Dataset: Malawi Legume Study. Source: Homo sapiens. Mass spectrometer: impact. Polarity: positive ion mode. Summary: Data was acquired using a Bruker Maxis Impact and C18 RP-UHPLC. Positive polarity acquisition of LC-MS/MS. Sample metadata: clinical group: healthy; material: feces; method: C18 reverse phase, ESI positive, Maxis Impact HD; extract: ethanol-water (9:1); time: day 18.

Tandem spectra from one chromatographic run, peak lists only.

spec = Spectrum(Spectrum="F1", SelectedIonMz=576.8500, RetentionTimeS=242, mz_array=[89.0600, 133.0858, 199.1244, 177.1124, 210.1172, 87.0481, 155.1008, 144.0776, 102.0671, 188.1048, 146.0958, 168.1062, 551.8138, 221.1338, 574.8321, 131.0695, 124.0835, 457.6862, 99.9912, 301.8455, 296.1276, 422.9016], intensity_array=[100, 71, 55, 40, 30, 27, 23, 22, 21, 16, 15, 15, 13, 13, 12, 12, 11, 11, 10, 10, 10, 10])

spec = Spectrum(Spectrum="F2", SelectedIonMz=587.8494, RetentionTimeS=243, mz_array=[343.1658, 89.0599, 177.1130, 166.0934, 133.0859, 344.1685, 199.1265, 124.0804, 210.1200, 309.1808, 221.1334, 466.2387, 178.1142, 80.0532, 265.1649, 283.1723, 117.0952, 146.0952, 164.0681, 464.2148, 232.1291, 539.5579], intensity_array=[100, 52, 41, 26, 26, 25, 24, 15, 14, 14, 13, 12, 12, 12, 11, 11, 9, 9, 9, 9, 9, 9])

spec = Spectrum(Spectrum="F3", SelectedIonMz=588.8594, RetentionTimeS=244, mz_array=[343.1653, 133.0859, 177.1119, 89.0605, 102.0679, 344.1740, 221.1397, 124.0807, 146.0937, 155.0987, 199.1260, 168.1081, 587.2859, 210.1171, 175.0961, 232.1309, 80.0569, 283.1743, 166.0876, 235.8051, 302.9371, 214.1277], intensity_array=[100, 87, 77, 54, 29, 26, 26, 20, 18, 17, 14, 13, 11, 11, 8, 7, 6, 6, 6, 6, 6, 6])

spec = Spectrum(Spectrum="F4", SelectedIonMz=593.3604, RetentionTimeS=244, mz_array=[343.1657, 591.3170, 133.0843, 344.1707, 89.0605, 166.0918, 102.0649, 204.0847, 188.0993, 144.0775, 221.1375, 466.2298, 177.1126, 138.0535, 199.1132, 210.1133, 243.1540, 168.1075, 80.0558, 155.0980, 146.0957, 207.7919], intensity_array=[100, 80, 41, 32, 27, 17, 17, 14, 13, 12, 12, 12, 12, 12, 11, 11, 11, 9, 9, 9, 8, 8])

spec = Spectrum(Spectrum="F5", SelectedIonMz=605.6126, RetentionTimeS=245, mz_array=[133.0859, 89.0603, 177.1124, 124.0840, 102.0690, 168.1059, 199.1247, 188.1056, 210.1151, 212.1367, 265.1677, 166.0877, 232.1349, 349.1569, 303.1342, 146.0924, 221.1384, 513.1924, 309.1663, 319.1672, 276.1504, 111.0761], intensity_array=[100, 78, 71, 67, 50, 36, 33, 32, 31, 26, 25, 25, 24, 20, 18, 15, 15, 14, 13, 13, 13, 12])

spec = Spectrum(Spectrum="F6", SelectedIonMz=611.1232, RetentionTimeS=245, mz_array=[177.1100, 89.0604, 133.0858, 124.0808, 155.1002, 146.0952, 221.1364, 102.0676, 168.1062, 243.1592, 117.0896, 265.1625, 178.1135, 199.1254, 142.0893, 180.1046, 309.1974, 80.0569, 87.0422, 134.0879, 207.0518, 599.0552], intensity_array=[100, 83, 63, 53, 47, 40, 39, 33, 26, 23, 21, 20, 19, 19, 18, 15, 15, 14, 13, 12, 12, 12])

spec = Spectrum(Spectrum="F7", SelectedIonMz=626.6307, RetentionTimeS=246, mz_array=[623.0331, 624.0331, 89.0607, 177.1110, 133.0875, 124.0786, 541.0095, 243.1548, 144.0801, 188.0998, 146.0938, 80.0560, 166.0939, 254.1404, 246.9146, 625.0472, 276.1522, 117.0918, 87.0406, 102.0669, 540.0195, 213.7809], intensity_array=[100, 34, 26, 25, 23, 12, 10, 10, 9, 8, 8, 7, 7, 7, 6, 6, 5, 5, 5, 5, 5, 5])

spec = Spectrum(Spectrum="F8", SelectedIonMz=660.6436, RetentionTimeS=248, mz_array=[89.0602, 177.1130, 133.0839, 124.0797, 199.1286, 80.0589, 221.1405, 272.8201, 166.0873, 254.1418, 251.1459, 102.0685, 251.8194, 314.9240, 461.9051, 647.8510, 322.9436, 412.1584, 395.2045, 463.2761, 445.0517, 111.0740], intensity_array=[100, 75, 39, 26, 26, 25, 15, 15, 14, 14, 12, 10, 10, 10, 10, 10, 10, 10, 9, 9, 9, 9])

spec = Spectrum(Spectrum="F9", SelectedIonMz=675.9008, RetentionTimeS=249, mz_array=[133.0866, 89.0607, 199.1258, 177.1134, 221.1378, 124.0815, 80.0555, 166.0892, 243.1523, 87.0424, 102.0696, 168.1024, 131.0710, 146.0963, 265.1701, 144.0726, 155.0938, 192.1162, 251.8239, 177.1498, 331.1893, 384.7547], intensity_array=[100, 90, 61, 58, 54, 43, 32, 28, 23, 20, 18, 16, 16, 16, 14, 11, 10, 9, 9, 9, 9, 8])

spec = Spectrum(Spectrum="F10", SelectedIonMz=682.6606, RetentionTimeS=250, mz_array=[89.0610, 133.0853, 177.1120, 221.1417, 124.0838, 188.1032, 87.0461, 674.8843, 293.1552, 134.0866, 146.0963, 155.1013, 243.1494, 453.9319, 232.1286, 657.3642, 102.0661, 604.2501, 149.0888, 107.9550, 113.0563, 295.8481], intensity_array=[100, 81, 69, 46, 33, 33, 31, 25, 23, 20, 19, 18, 18, 17, 16, 15, 15, 14, 14, 13, 13, 13])

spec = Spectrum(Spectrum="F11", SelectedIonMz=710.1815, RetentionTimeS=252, mz_array=[177.1127, 133.0860, 89.0615, 155.0995, 124.0812, 265.1670, 87.0461, 221.1382, 102.0693, 199.1265, 190.1203, 232.1235, 309.1859, 117.0926, 131.0720, 146.0987, 134.0916, 210.1242, 80.0547, 111.0803, 175.0888, 144.0781], intensity_array=[100, 87, 40, 29, 26, 25, 24, 23, 19, 16, 12, 12, 11, 11, 10, 10, 9, 9, 8, 8, 8, 7])

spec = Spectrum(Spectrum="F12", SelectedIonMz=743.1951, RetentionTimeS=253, mz_array=[133.0866, 89.0599, 177.1126, 221.1382, 87.0464, 146.0922, 124.0812, 117.0895, 243.1516, 199.1281, 80.0567, 166.0881, 102.0678, 265.1644, 287.1771, 134.0873, 188.1061, 131.0685, 309.1708, 144.0781, 740.7040, 283.1766], intensity_array=[100, 96, 72, 55, 31, 25, 24, 21, 20, 20, 18, 16, 16, 15, 15, 14, 12, 11, 11, 10, 10, 10])

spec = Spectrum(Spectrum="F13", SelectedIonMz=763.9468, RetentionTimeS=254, mz_array=[177.1118, 89.0614, 133.0861, 221.1399, 87.0450, 102.0683, 155.0997, 124.0812, 144.0752, 199.1282, 243.1552, 265.1632, 763.9379, 80.0556, 146.0943, 175.0973, 134.0903, 164.1012, 168.1087, 219.1234, 309.1969, 263.1375], intensity_array=[100, 89, 88, 47, 29, 29, 26, 24, 20, 17, 17, 16, 16, 14, 14, 13, 12, 9, 8, 8, 8, 8])

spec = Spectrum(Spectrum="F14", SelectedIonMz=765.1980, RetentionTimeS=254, mz_array=[133.0860, 89.0605, 177.1116, 221.1425, 265.1639, 124.0806, 146.0924, 117.0893, 199.1267, 87.0460, 243.1542, 254.1416, 210.1160, 155.0985, 168.1085, 763.6913, 166.0903, 80.0560, 222.1431, 131.0700, 762.4546, 762.9695], intensity_array=[100, 80, 77, 39, 27, 24, 23, 23, 22, 20, 18, 17, 14, 14, 14, 13, 12, 12, 12, 10, 10, 10])

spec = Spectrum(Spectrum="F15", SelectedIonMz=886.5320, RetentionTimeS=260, mz_array=[133.0859, 89.0605, 177.1110, 221.1363, 146.0923, 102.0683, 309.1914, 124.0808, 199.1254, 87.0462, 175.0986, 265.1674, 883.7740, 131.0683, 885.0144, 837.5048, 117.0896, 884.7546, 161.1187, 884.2782, 144.0789, 190.1177], intensity_array=[100, 77, 74, 31, 25, 23, 19, 18, 18, 18, 14, 12, 11, 11, 11, 10, 10, 10, 10, 9, 9, 8])

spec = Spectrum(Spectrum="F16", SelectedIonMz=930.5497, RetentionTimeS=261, mz_array=[89.0591, 133.0857, 177.1097, 929.0387, 221.1349, 243.1510, 928.0225, 168.1059, 199.1229, 117.0879, 265.1578, 102.0677, 397.2402, 124.0787, 309.1855, 87.0412, 927.5646, 155.0973, 928.7747, 353.2083, 146.0925, 485.2920], intensity_array=[100, 93, 78, 39, 39, 36, 31, 30, 30, 28, 28, 28, 27, 23, 22, 21, 19, 18, 13, 13, 13, 12])

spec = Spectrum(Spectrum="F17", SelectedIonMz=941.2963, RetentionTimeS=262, mz_array=[133.0846, 89.0593, 177.1143, 221.1365, 102.0676, 265.1601, 124.0786, 441.2723, 938.7900, 397.2372, 87.0427, 155.0972, 287.1688, 243.1517, 161.1178, 113.0585, 309.1823, 923.5260, 175.0801, 212.1337, 353.2199, 324.2002], intensity_array=[100, 87, 45, 29, 27, 24, 22, 20, 19, 17, 14, 13, 13, 12, 11, 11, 11, 11, 10, 10, 10, 10])

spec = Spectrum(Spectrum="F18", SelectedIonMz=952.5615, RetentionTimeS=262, mz_array=[133.0838, 89.0586, 177.1087, 221.1339, 243.1484, 117.0899, 265.1661, 80.0540, 188.1015, 951.0386, 155.0991, 950.5280, 949.5308, 551.3221, 877.6122, 168.1031, 199.1215, 374.2277, 949.7880, 949.0674, 259.1383, 806.4668], intensity_array=[100, 89, 33, 30, 27, 21, 20, 19, 19, 18, 17, 16, 14, 14, 14, 14, 13, 13, 13, 13, 12, 12])

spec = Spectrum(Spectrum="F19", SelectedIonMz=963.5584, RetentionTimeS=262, mz_array=[133.0829, 89.0581, 175.0916, 221.1356, 962.0369, 124.0779, 117.0890, 177.1092, 166.0849, 146.0883, 300.1773, 265.1538, 102.0663, 960.8054, 529.3183, 87.0435, 441.2721, 239.1422, 468.9308, 961.0468, 961.3527, 289.0726], intensity_array=[100, 41, 32, 31, 29, 29, 25, 25, 21, 20, 20, 19, 18, 18, 17, 16, 16, 16, 16, 16, 15, 15])

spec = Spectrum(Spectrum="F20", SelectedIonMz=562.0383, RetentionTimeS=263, mz_array=[133.0831, 89.0584, 177.1082, 124.0784, 102.0661, 146.0911, 155.0956, 221.1337, 80.0541, 168.1039, 87.0427, 199.1205, 166.0868, 188.0992, 144.0747, 131.0670, 190.1156, 117.0887, 175.0899, 243.1460, 254.1359, 265.1582], intensity_array=[100, 80, 65, 52, 38, 35, 31, 24, 23, 22, 16, 15, 14, 13, 11, 9, 9, 8, 7, 6, 6, 6])

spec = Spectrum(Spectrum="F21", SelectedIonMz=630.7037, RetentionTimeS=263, mz_array=[133.0834, 89.0584, 177.1080, 124.0794, 102.0658, 146.0917, 221.1355, 168.1023, 80.0535, 155.0979, 199.1223, 87.0423, 243.1463, 190.1187, 117.0881, 134.0863, 265.1578, 210.1118, 175.0918, 166.0847, 144.0738, 283.1699], intensity_array=[100, 91, 62, 47, 33, 33, 31, 18, 18, 17, 17, 16, 12, 10, 10, 8, 7, 7, 7, 7, 7, 5])

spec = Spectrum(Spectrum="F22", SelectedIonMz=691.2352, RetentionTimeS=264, mz_array=[133.0838, 89.0588, 177.1095, 124.0790, 146.0914, 166.0865, 199.1227, 221.1319, 87.0420, 188.1000, 117.0901, 168.1027, 102.0669, 243.1442, 155.0974, 190.1161, 265.1601, 144.0746, 276.1491, 131.0665, 232.1242, 210.1134], intensity_array=[100, 79, 64, 28, 28, 25, 23, 22, 21, 20, 20, 18, 18, 17, 17, 15, 13, 12, 12, 12, 12, 11])

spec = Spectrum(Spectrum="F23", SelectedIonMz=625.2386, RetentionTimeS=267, mz_array=[622.0287, 623.0335, 89.0606, 133.0861, 177.1111, 540.0076, 146.0929, 124.0811, 102.0686, 245.9353, 80.0560, 155.1000, 144.0769, 477.9865, 168.1070, 221.1366, 558.0088, 287.9475, 289.9424, 247.9329, 199.1263, 331.9552], intensity_array=[100, 23, 14, 12, 9, 8, 6, 5, 4, 4, 3, 3, 3, 3, 3, 3, 3, 3, 3, 2, 2, 2])

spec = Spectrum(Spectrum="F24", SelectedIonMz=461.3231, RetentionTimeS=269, mz_array=[461.3227, 331.9394, 134.9323, 331.1821, 221.1357, 437.9368, 219.1134, 396.1958, 398.0074, 458.9955, 304.0328, 337.1189, 371.3009, 374.9763, 392.7374, 331.2173, 187.0362, 212.9983, 355.0385, 405.0443, 450.3337, 319.0113], intensity_array=[100, 12, 12, 10, 10, 10, 9, 9, 9, 9, 9, 8, 8, 8, 8, 8, 7, 7, 7, 7, 7, 7])

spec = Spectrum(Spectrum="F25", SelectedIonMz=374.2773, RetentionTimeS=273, mz_array=[355.2635, 356.2675, 239.1802, 213.1642, 374.2779, 254.2029, 145.1010, 245.1539, 199.1485, 159.1171, 337.2532, 185.1327, 227.1785, 273.1844, 119.0859, 171.1165, 147.1167, 157.1012, 227.1437, 357.2693, 255.2082, 183.1167], intensity_array=[100, 27, 10, 10, 9, 7, 7, 7, 6, 6, 6, 5, 5, 4, 3, 3, 3, 3, 3, 3, 3, 3])

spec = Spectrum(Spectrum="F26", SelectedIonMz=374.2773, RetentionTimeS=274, mz_array=[355.2633, 356.2663, 239.1793, 374.2764, 245.1535, 213.1640, 254.2035, 145.1012, 199.1486, 159.1178, 337.2537, 227.1796, 185.1311, 273.1845, 227.1430, 131.0857, 357.2720, 119.0864, 157.1012, 255.2087, 171.1161, 147.1167], intensity_array=[100, 28, 10, 9, 8, 7, 7, 6, 6, 6, 5, 5, 5, 5, 4, 3, 3, 3, 3, 3, 3, 3])

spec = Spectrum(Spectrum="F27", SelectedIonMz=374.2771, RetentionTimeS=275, mz_array=[355.2628, 356.2666, 374.2775, 239.1795, 245.1526, 254.2033, 337.2498, 145.1005, 213.1640, 227.1801, 199.1475, 357.2687, 159.1166, 185.1321, 273.1858, 255.2070, 319.2426, 247.1685, 147.1160, 107.0839, 171.1161, 183.1192], intensity_array=[100, 27, 10, 9, 7, 6, 6, 6, 5, 5, 5, 4, 4, 4, 3, 3, 3, 3, 3, 3, 3, 2])

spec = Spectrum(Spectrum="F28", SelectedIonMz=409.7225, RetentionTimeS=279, mz_array=[398.2149, 398.7133, 399.2180, 249.0327, 355.2665, 107.0848, 219.0228, 177.0085, 231.0134, 180.0989, 189.0052, 317.1747, 320.0780, 399.7103, 163.1100, 264.2703, 389.2114, 300.1518, 329.1949, 356.2581, 398.6662, 172.0929], intensity_array=[100, 45, 19, 15, 14, 13, 11, 11, 11, 10, 10, 10, 10, 9, 9, 9, 9, 9, 8, 8, 8, 8])

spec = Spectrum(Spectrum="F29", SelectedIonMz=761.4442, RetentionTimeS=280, mz_array=[761.4475, 583.2568, 305.0733, 228.1490, 515.2023, 475.1692, 395.8367, 585.7438, 532.1027, 197.1090, 288.1414, 730.9052, 665.7422, 759.0194, 458.3656, 477.1757, 160.0003, 89.0609, 707.5434, 474.5648, 758.2281, 253.1299], intensity_array=[100, 11, 7, 7, 7, 6, 6, 6, 6, 5, 5, 5, 5, 5, 5, 5, 5, 4, 4, 4, 4, 4])

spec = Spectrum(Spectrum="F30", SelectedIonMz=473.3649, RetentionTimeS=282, mz_array=[455.3631, 437.3390, 95.0849, 135.1147, 149.1303, 193.1532, 189.1663, 201.1648, 408.0933, 133.1009, 231.1770, 119.0857, 215.1797, 415.3118, 252.9774, 147.1148, 193.1277, 165.1322, 173.1310, 371.1873, 123.1221, 456.3629], intensity_array=[100, 88, 81, 68, 59, 56, 52, 52, 52, 49, 49, 48, 47, 47, 46, 45, 45, 44, 44, 44, 43, 43])
